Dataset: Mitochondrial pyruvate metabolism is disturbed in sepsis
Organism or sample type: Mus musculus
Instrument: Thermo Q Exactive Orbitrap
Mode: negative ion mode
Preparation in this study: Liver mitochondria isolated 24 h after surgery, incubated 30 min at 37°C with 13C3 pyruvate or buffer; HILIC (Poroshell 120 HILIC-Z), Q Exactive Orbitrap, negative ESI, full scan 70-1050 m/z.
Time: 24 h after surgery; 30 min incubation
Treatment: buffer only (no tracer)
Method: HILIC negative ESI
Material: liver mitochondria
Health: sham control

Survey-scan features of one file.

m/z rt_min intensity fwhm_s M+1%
230.102 22.23 6.8e6 17 10
168.139 22.23 1.8e6 16 12
158.118 22.24 7.4e6 53 -
286.237 22.24 1.9e6 34 -
330.027 22.24 5.2e5 10 -
154.124 22.25 7.2e5 25 -
766.106 22.27 1.2e7 13 23
224.128 22.27 4.4e6 59 -
268.118 22.27 3.6e6 53 13
383.050 22.27 1.6e6 14 -
788.087 22.27 9.5e5 15 28
159.122 22.27 6.7e5 38 -
325.248 22.27 5.5e5 41 -
302.260 22.27 5.4e5 20 -
382.548 22.28 6.9e6 14 5
231.170 22.28 5.2e5 25 -
226.108 22.29 1.6e6 54 -
201.124 22.29 1.4e6 19 -
227.176 22.29 1.3e6 35 15
286.128 22.31 8.5e5 91 -
464.104 22.31 7.6e5 35 -
395.147 22.31 7.5e5 40 -
196.061 22.32 4.5e6 15 10
191.019 22.32 1.8e6 35 -
174.113 22.33 1.2e6 42 -
225.132 22.34 5.6e5 40 -
147.030 22.35 1.2e6 134 -
99.009 22.35 1.1e6 6 -
255.134 22.36 6.6e5 18 -
88.988 22.38 6.9e5 37 -
240.123 22.39 4.7e6 86 13
142.087 22.40 3.7e6 30 8
168.989 22.42 1.0e6 15 -
237.160 22.45 9.5e5 19 -
212.979 22.45 6.0e5 15 -
269.087 22.48 9.0e6 39 -
130.944 22.49 1.3e7 8 -
213.124 22.49 2.5e6 17 12
274.201 22.50 1.5e6 37 17
254.085 22.51 8.1e5 18 -
314.268 22.51 7.2e5 17 -
130.944 22.54 1.4e7 3 -
99.009 22.54 1.1e6 20 -
283.117 22.54 1.1e6 17 -
283.165 22.54 5.2e5 21 -
230.139 22.55 1.3e6 24 -
246.134 22.55 6.5e5 29 -
266.139 22.56 1.4e6 31 17
209.118 22.57 8.5e5 28 -
830.097 22.58 6.8e5 13 29
808.115 22.59 7.3e6 12 28
255.170 22.59 4.4e5 61 -
209.165 22.61 7.7e6 23 12
403.554 22.61 3.1e6 13 25
201.076 22.63 2.0e6 18 9
270.243 22.67 5.8e6 29 -
271.056 22.69 6.0e5 14 -
228.160 22.71 1.4e7 11 14
260.149 22.71 7.5e6 16 -
185.129 22.71 1.3e6 22 -
271.246 22.71 1.0e6 29 -
212.137 22.71 7.8e5 24 -
228.159 22.75 1.4e7 28 -
99.009 22.75 1.0e6 5 -
261.152 22.75 9.4e5 15 -
86.061 22.75 4.4e5 111 -
209.129 22.77 6.0e5 23 -
264.123 22.78 1.2e6 18 16
278.115 22.79 1.3e6 17 18
302.159 22.80 1.0e6 22 17
115.076 22.81 1.8e6 22 -
358.057 22.81 5.7e5 15 -
343.258 22.83 7.5e5 18 -
330.154 22.83 7.1e5 19 -
501.281 22.83 4.8e5 12 -
866.156 22.84 5.2e5 13 -
432.575 22.84 4.6e5 12 -
127.076 22.85 4.7e6 26 8
183.102 22.85 2.8e6 16 11
284.185 22.85 2.8e6 19 -
178.087 22.85 1.1e6 26 -
139.113 22.85 5.7e5 16 -
258.133 22.86 1.2e7 21 15
230.175 22.86 1.3e6 25 13
113.061 22.90 2.5e6 27 -
254.102 22.90 1.2e6 39 -
210.077 22.91 1.1e7 16 10
85.029 22.91 2.2e6 118 -
285.189 22.91 5.1e5 18 -
99.009 22.92 1.1e6 10 -
73.029 22.94 4.3e6 4 -
327.263 22.96 2.0e6 18 -
455.275 22.96 1.6e6 14 22
471.270 22.96 8.2e5 13 -
457.290 22.96 4.5e5 15 -
422.202 22.97 1.3e6 14 -
125.097 22.97 8.0e5 24 -
438.197 22.97 4.5e5 13 -
100.933 22.98 9.3e6 80 -
213.132 22.98 7.2e6 15 5
169.087 22.98 2.5e6 17 -
156.139 22.98 1.9e6 15 10
237.123 22.98 5.6e5 16 -
425.264 22.99 1.5e6 11 26
294.131 22.99 8.7e5 13 -
328.047 23.00 6.5e5 17 -
498.317 23.00 4.6e5 14 -
312.143 23.00 4.4e5 126 -
441.295 23.01 1.0e6 14 -
441.259 23.01 5.3e5 12 -
73.029 23.02 5.8e6 15 4
188.092 23.03 2.1e6 35 -
214.135 23.03 4.4e5 15 -
128.108 23.04 1.2e7 3 -
285.180 23.04 1.4e6 35 -
212.123 23.05 4.4e5 11 -
226.138 23.07 2.1e6 5 -
511.338 23.07 7.1e5 17 -
439.280 23.08 4.1e6 11 -
238.144 23.08 3.7e6 79 -
469.291 23.08 2.4e6 13 24
226.136 23.08 7.6e5 15 -
512.333 23.08 4.5e5 13 -
226.134 23.08 4.5e5 20 -
226.151 23.09 1.7e6 8 -
226.153 23.09 6.4e5 9 -
226.180 23.09 5.6e5 15 -
415.243 23.09 4.8e5 13 -
461.262 23.09 4.6e5 11 -
455.311 23.10 1.9e6 15 29
322.131 23.10 1.5e6 16 -
227.141 23.10 1.4e6 17 -
440.283 23.11 9.1e5 11 -
497.322 23.11 5.1e5 15 -
475.278 23.12 6.9e5 12 -
453.295 23.13 8.2e6 11 -
99.009 23.13 8.8e5 13 -
467.275 23.13 5.6e5 14 -
100.933 23.14 1.0e7 17 -
308.146 23.14 1.8e6 17 15
209.105 23.14 1.0e6 31 -
493.327 23.14 5.3e5 18 -
298.164 23.15 1.5e6 64 21
481.291 23.16 1.3e6 15 -
328.247 23.16 9.6e5 25 -
220.133 23.16 6.4e5 49 -
226.138 23.17 2.7e6 17 -
262.120 23.17 4.7e5 17 -
260.149 23.18 1.0e7 17 13
436.218 23.18 3.1e6 17 16
454.299 23.18 2.1e6 11 14
525.354 23.18 1.0e6 18 -
580.433 23.18 6.1e5 12 47
241.107 23.18 5.8e5 54 -
223.144 23.19 4.8e6 20 -
228.148 23.19 1.9e6 17 -
507.343 23.20 1.8e6 17 29
165.055 23.20 5.9e5 16 -
271.165 23.20 4.9e5 30 -
353.278 23.21 7.6e6 19 23
450.296 23.21 5.4e5 13 -
270.242 23.22 5.8e6 20 16
354.062 23.22 1.1e6 14 -
225.100 23.22 6.6e5 15 -
822.131 23.22 6.5e5 11 -
224.148 23.23 6.6e5 18 -
539.333 23.26 4.7e5 18 -
99.009 23.27 9.1e5 7 -
128.108 23.29 1.2e7 9 -
262.180 23.29 8.5e5 26 -
325.175 23.29 6.7e5 18 -
172.134 23.29 5.3e5 22 -
282.133 23.30 3.9e6 16 14
201.113 23.30 1.8e6 22 12
244.118 23.30 1.5e6 24 -
315.118 23.31 7.5e5 18 -
194.082 23.31 4.5e5 148 -
301.211 23.34 1.4e6 25 18
224.092 23.35 1.3e6 18 -
99.009 23.35 9.7e5 4 -
372.201 23.36 9.7e5 21 22
271.154 23.37 9.5e5 24 -
180.103 23.40 2.1e6 18 -
314.159 23.42 1.2e6 66 -
300.143 23.43 1.1e6 45 -
241.191 23.43 9.1e5 38 -
99.009 23.43 8.3e5 3 -
185.118 23.43 7.4e5 32 -
210.113 23.44 5.5e6 17 -
314.195 23.44 2.2e6 20 -
226.139 23.45 4.6e5 11 -
245.158 23.47 6.2e5 19 -
315.198 23.47 4.6e5 18 -
139.076 23.48 4.8e6 19 9
297.180 23.48 5.3e5 17 -
244.154 23.49 4.3e6 27 -
258.170 23.49 1.0e6 35 -
251.115 23.51 8.6e5 17 -
99.009 23.52 9.2e5 6 -
282.206 23.53 1.3e6 35 -
339.299 23.53 1.3e6 30 -
283.238 23.53 7.5e5 37 -
379.294 23.54 1.1e6 17 25
215.128 23.55 4.3e6 17 -
196.097 23.55 2.1e6 29 -
198.088 23.55 6.9e5 15 -
343.258 23.56 2.5e6 32 -
216.131 23.59 5.0e5 18 -
344.261 23.59 4.8e5 31 -
206.118 23.62 2.9e6 20 -
329.206 23.62 5.3e5 24 -
127.113 23.63 1.7e6 17 -
266.175 23.66 1.3e7 18 -
340.210 23.69 1.4e7 49 -
267.178 23.69 2.0e6 18 -
99.009 23.69 1.0e6 153 -
212.165 23.71 8.5e6 25 13
341.214 23.72 2.6e6 25 -
316.166 23.72 6.7e5 22 -
238.108 23.73 1.0e6 24 -
343.185 23.73 6.5e5 18 -
252.087 23.73 5.6e5 14 -
352.156 23.73 9.7e5 96 -
224.165 23.76 1.4e6 38 -
295.201 23.76 7.5e5 32 -
220.097 23.78 2.1e6 13 13
129.092 23.78 1.6e6 23 -
264.123 23.78 1.4e6 21 -
168.139 23.78 1.1e6 27 -
208.097 23.78 6.9e5 35 -
207.150 23.81 2.8e6 29 14
411.321 23.81 1.1e6 18 -
254.158 23.82 4.6e5 26 -
270.133 23.83 6.1e6 22 14
184.097 23.83 2.1e6 19 11
399.321 23.84 4.2e6 30 25
141.092 23.86 1.1e7 28 -
169.123 23.86 1.1e6 14 -
253.155 23.87 3.1e6 26 -
299.232 23.88 6.0e5 26 -
213.113 23.89 7.0e6 13 11
260.149 23.89 5.9e6 14 15
142.095 23.89 9.0e5 24 -
276.136 23.89 4.7e5 11 -
313.211 23.90 2.9e6 20 19
274.128 23.90 1.3e6 29 -
223.082 23.90 1.1e6 253 -
285.253 23.90 6.8e5 19 -
300.180 23.92 9.5e6 17 17
242.175 23.92 8.4e6 18 -
123.081 23.92 1.7e6 16 -
222.149 23.93 2.8e6 26 12
242.130 23.94 1.3e6 12 -
582.448 23.94 5.0e5 17 -
242.129 23.95 6.2e5 15 -
287.196 23.96 8.6e5 26 -
241.155 23.96 4.4e5 71 -
242.132 23.97 2.0e6 5 -
243.178 23.97 1.1e6 18 -
253.191 23.97 6.6e5 19 -
225.112 23.97 5.4e5 37 -
196.134 23.97 5.6e6 19 -
483.306 23.97 1.9e6 11 -
272.149 23.97 1.4e6 22 18
327.263 23.97 1.1e6 21 -
140.108 23.99 1.6e6 21 -
485.322 24.00 1.2e6 14 29
197.137 24.00 8.2e5 15 -
242.151 24.00 5.5e5 10 -
278.115 24.00 4.9e5 25 -
484.310 24.00 4.6e5 14 -
555.328 24.00 4.4e5 13 -
486.289 24.01 4.2e6 13 -
224.092 24.01 2.7e6 15 -
171.158 24.01 1.7e6 17 -
114.092 24.01 1.6e6 21 -
557.344 24.01 9.2e5 15 -
471.306 24.01 7.8e5 18 30
239.147 24.01 5.0e5 22 -
354.190 24.03 1.4e6 17 -
452.213 24.04 3.2e6 17 22
355.258 24.04 1.6e6 17 23
243.136 24.04 1.4e6 15 -
264.123 24.04 7.3e5 5 -
342.063 24.05 4.7e6 17 10
198.149 24.05 2.0e6 19 15
324.140 24.05 1.5e6 14 -
192.139 24.05 9.0e5 34 -
305.134 24.05 7.8e5 17 -
487.291 24.05 6.2e5 11 -
152.144 24.05 5.3e5 16 -
97.066 24.05 5.3e5 16 -
507.268 24.05 5.0e5 12 -
538.321 24.06 4.9e5 11 -
247.154 24.06 4.5e5 13 -
338.126 24.07 5.1e5 17 -
283.173 24.07 4.7e5 33 -
274.201 24.08 2.2e6 17 -
270.087 24.08 1.5e6 132 14
513.354 24.08 1.0e6 13 29
483.270 24.08 6.3e5 12 -
537.317 24.10 1.4e6 13 -
242.133 24.11 2.3e6 2 -
270.206 24.11 1.7e6 15 17
251.131 24.12 5.7e5 16 -
264.123 24.12 5.2e5 11 -
330.226 24.14 1.6e6 17 -
269.087 24.15 1.4e7 115 -
73.029 24.16 5.1e6 3 -
527.333 24.16 6.3e5 17 -
209.066 24.18 3.8e6 134 -
270.090 24.18 1.2e6 127 -
324.191 24.18 6.4e5 15 -
281.185 24.19 1.2e6 31 -
271.084 24.19 1.0e6 69 -
271.173 24.20 5.4e5 32 -
240.160 24.21 1.2e7 15 13
521.322 24.22 1.5e6 15 -
210.066 24.23 4.4e5 68 -
270.170 24.24 3.4e6 36 -
467.312 24.24 1.3e6 19 -
437.221 24.24 1.2e6 10 -
497.358 24.24 1.0e6 14 -
284.102 24.24 6.8e5 24 -
438.214 24.24 4.4e5 13 -
469.291 24.25 1.1e7 10 27
297.180 24.25 1.6e6 19 22
541.348 24.25 1.0e6 36 31
491.273 24.25 9.4e5 9 -
455.311 24.26 1.2e6 22 29
199.133 24.26 1.0e6 23 -
226.135 24.27 1.3e6 9 -
226.132 24.27 7.1e5 8 -
182.154 24.28 2.5e6 18 -
324.120 24.28 1.0e6 18 -
388.195 24.28 6.5e5 21 -
226.179 24.28 6.2e5 9 -
522.326 24.28 4.9e5 16 -
468.315 24.28 4.4e5 19 -
228.150 24.29 5.7e6 18 -
227.141 24.29 3.2e6 10 11
226.153 24.29 1.5e6 15 -
226.133 24.29 1.1e6 7 -
406.206 24.29 8.0e5 14 -
226.150 24.30 4.1e6 14 -
311.121 24.30 6.4e5 14 -
580.433 24.30 5.0e5 18 -
436.218 24.31 7.4e6 14 -
553.312 24.31 6.5e5 13 -
525.354 24.32 2.0e6 33 -
326.068 24.32 1.8e6 15 -
523.338 24.32 1.5e6 36 -
262.120 24.32 1.2e6 19 -
495.343 24.32 6.3e5 21 -
724.411 24.32 4.7e5 13 -
652.489 24.33 1.0e6 15 44
475.278 24.34 7.3e6 15 -
493.327 24.34 6.9e5 18 -
116.928 24.35 9.7e6 255 -
308.146 24.35 4.1e6 22 18
322.131 24.35 1.3e6 22 -
507.343 24.35 9.9e5 25 -
497.322 24.35 5.7e5 26 -
227.153 24.35 5.6e5 6 -
456.304 24.35 5.2e5 13 -
289.139 24.35 4.5e5 21 -
526.357 24.36 6.4e5 32 -
171.122 24.37 5.1e6 17 -
226.151 24.38 4.6e6 2 -
228.148 24.38 4.4e6 17 15
128.108 24.38 4.1e6 19 9
126.129 24.38 2.0e6 17 -
476.281 24.38 1.9e6 15 16
226.054 24.38 1.0e6 11 -
437.221 24.38 9.3e5 2 -
226.155 24.38 8.1e5 7 -
453.312 24.38 7.0e5 12 -
249.031 24.38 6.7e5 12 -
453.308 24.38 6.5e5 5 -
628.282 24.38 5.5e5 21 -
455.301 24.38 3.8e6 15 -
539.333 24.38 1.3e6 26 31
508.338 24.38 8.4e5 22 -
226.139 24.39 6.1e6 13 -
326.159 24.39 7.9e5 89 -
509.322 24.39 5.5e5 24 -
540.364 24.39 4.5e5 29 -
113.024 24.40 2.0e6 3 -
450.233 24.40 4.6e5 20 -
524.342 24.41 4.5e5 37 -
437.221 24.42 6.2e5 5 -
513.336 24.43 4.6e5 15 -
284.149 24.44 1.7e6 30 -
101.024 24.45 1.0e7 48 -
258.133 24.45 8.5e6 15 14
512.333 24.46 1.7e6 14 -
301.175 24.46 5.5e5 20 -
227.141 24.48 1.9e6 7 -
226.156 24.49 7.6e5 17 -
437.221 24.50 4.5e5 5 -
